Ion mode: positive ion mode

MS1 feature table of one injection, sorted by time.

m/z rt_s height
258.876 7 1.6e1
145.929 8 3.0e1
159.966 8 1.3e1
117.934 10 3.2e1
241.883 10 2.2e1
186.960 12 3.6e1
130.967 13 6.4e1
112.957 14 1.3e1
145.929 17 3.3e1
114.971 17 1.7e1
139.966 18 1.6e1
114.967 19 1.6e1
186.958 20 2.9e1
135.947 21 1.7e1
154.965 22 1.5e1
241.885 24 2.1e1
135.942 24 1.9e1
107.952 25 1.7e1
117.935 28 3.5e1
143.956 29 2.9e1
186.959 29 3.9e1
143.960 29 3.6e1
118.944 30 1.7e1
128.952 31 5.6e1
142.956 31 1.5e1
117.938 31 3.0e1
135.950 33 1.6e1
107.951 33 1.5e1
184.979 33 1.3e1
114.071 33 1.1e1
128.951 33 4.7e1
112.954 34 1.5e1
118.942 36 2.4e1
142.964 37 1.7e1
135.945 40 2.0e1
146.166 41 4.3e1
416.874 42 5.2e1
105.002 42 4.6e1
156.019 42 2.4e1
296.943 42 6.0e1
673.829 42 5.9e1
100.024 42 5.1e1
611.890 42 4.9e1
256.942 42 4.8e1
110.263 42 4.1e1
674.818 42 3.3e1
302.901 42 1.3e1
129.039 43 6.1e1
411.923 43 4.7e1
215.915 43 4.7e1
497.907 43 4.4e1
443.875 43 4.3e1
445.828 43 3.8e1
757.826 43 3.3e1
115.989 43 3.2e1
483.852 43 2.9e1
116.986 43 2.8e1
153.034 43 2.5e1
218.983 43 2.1e1
615.855 43 2.0e1
110.308 43 1.7e1
569.843 43 1.3e1
107.960 43 1.1e1
132.999 43 4.1e1
117.946 43 3.5e1
123.041 43 3.2e1
645.838 43 2.5e1
170.063 43 2.2e1
310.889 43 1.3e1
222.908 44 2.7e1
105.965 44 1.5e1
848.638 46 5.0e1
947.546 46 4.9e1
1214.426 47 6.6e1
1368.368 47 6.3e1
1082.500 47 6.3e1
882.566 47 6.2e1
1118.485 47 6.2e1
1047.505 47 5.6e1
1384.340 47 4.9e1
1167.451 47 4.7e1
1125.467 47 4.3e1
1502.304 47 4.1e1
913.563 47 3.8e1
1164.458 47 3.5e1
1130.463 47 6.8e1
1252.404 47 5.5e1
955.533 47 5.2e1
545.730 47 5.1e1
1285.407 47 4.9e1
1370.364 47 4.9e1
782.633 47 4.9e1
1218.425 47 4.5e1
714.651 47 4.2e1
1042.486 47 4.2e1
1072.492 47 3.2e1
1446.326 47 2.8e1
1326.371 48 4.7e1
1088.475 48 3.9e1
133.059 50 5.7e1
